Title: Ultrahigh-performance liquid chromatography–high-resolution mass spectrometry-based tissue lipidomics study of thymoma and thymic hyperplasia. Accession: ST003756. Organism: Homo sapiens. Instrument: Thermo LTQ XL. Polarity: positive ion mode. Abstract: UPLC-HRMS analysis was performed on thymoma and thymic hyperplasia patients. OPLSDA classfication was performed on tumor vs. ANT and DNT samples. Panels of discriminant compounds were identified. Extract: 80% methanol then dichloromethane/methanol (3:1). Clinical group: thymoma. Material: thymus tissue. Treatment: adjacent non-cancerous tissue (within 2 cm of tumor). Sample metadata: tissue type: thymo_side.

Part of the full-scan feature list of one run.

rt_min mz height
1.66 196.154 6.5e3
1.68 603.424 2.8e4
1.68 125.985 2.0e4
1.68 221.059 8.5e3
1.68 1188.815 5.7e3
1.68 259.965 3.6e3
1.70 637.466 2.3e4
1.70 294.981 5.3e3
1.70 794.550 4.8e3
1.72 470.361 1.5e4
1.72 486.392 9.1e3
1.72 172.133 8.7e3
1.72 568.475 3.7e3
1.74 121.122 5.4e4
1.74 450.376 4.2e3
1.74 441.334 3.7e3
1.74 803.522 3.3e3
1.74 423.324 3.3e3
1.76 615.452 1.9e4
1.76 581.411 1.9e4
1.76 198.706 3.3e3
1.77 447.324 1.2e4
1.77 1144.788 1.1e4
1.77 540.423 8.6e3
1.77 583.426 8.1e3
1.77 461.188 5.1e3
1.77 387.267 4.8e3
1.77 231.970 3.3e3
1.77 512.391 3.2e3
1.79 567.580 4.9e4
1.79 832.566 1.7e4
1.79 816.571 1.2e4
1.79 850.613 9.3e3
1.79 536.368 7.6e3
1.79 301.320 6.1e3
1.79 1168.843 3.6e3
1.79 460.318 3.3e3
1.81 593.439 1.9e4
1.81 102.128 4.2e3
1.81 329.351 3.9e3
1.81 1148.820 3.8e3
1.83 186.043 4.6e4
1.83 619.611 4.6e4
1.83 327.336 1.5e4
1.83 473.339 4.7e3
1.85 115.122 4.1e4
1.85 425.303 1.9e4
1.85 355.367 1.4e4
1.85 571.426 1.2e4
1.85 522.201 7.3e3
1.85 817.574 5.8e3
1.85 556.169 4.7e3
1.85 480.423 4.2e3
1.85 273.493 3.9e3
1.85 191.085 3.2e3
1.87 1100.762 1.5e4
1.87 559.397 1.4e4
1.87 597.344 6.9e3
1.87 464.371 4.1e3
1.87 1124.819 3.5e3
1.87 146.117 3.1e3
1.88 561.413 1.1e4
1.90 549.413 1.3e4
1.90 1104.793 6.2e3
1.90 790.539 3.8e3
1.92 484.397 4.8e3
1.92 1080.792 3.0e3
1.96 367.334 9.3e3
1.96 527.401 7.9e3
1.96 336.324 3.0e3
1.98 416.371 6.9e3
1.98 537.384 5.2e3
2.00 1056.736 1.5e4
2.00 196.814 6.2e3
2.00 476.372 4.1e3
2.00 1036.766 3.4e3
2.02 429.278 6.8e4
2.02 741.580 6.2e4
2.02 489.335 3.8e4
2.02 814.556 2.2e4
2.02 747.588 1.6e4
2.02 563.256 1.5e4
2.02 443.266 1.3e4
2.02 741.636 1.1e4
2.02 475.282 8.0e3
2.02 505.387 6.2e3
2.02 857.547 5.2e3
2.02 388.340 5.0e3
2.02 746.592 4.3e3
2.02 809.566 3.8e3
2.02 430.367 3.3e3
2.02 182.984 3.3e3
2.02 236.167 3.2e3
2.03 376.341 3.1e4
2.03 1060.768 1.0e4
2.03 763.561 8.7e3
2.03 830.550 6.3e3
2.03 359.314 5.9e3
2.03 992.741 4.8e3
2.03 381.296 4.5e3
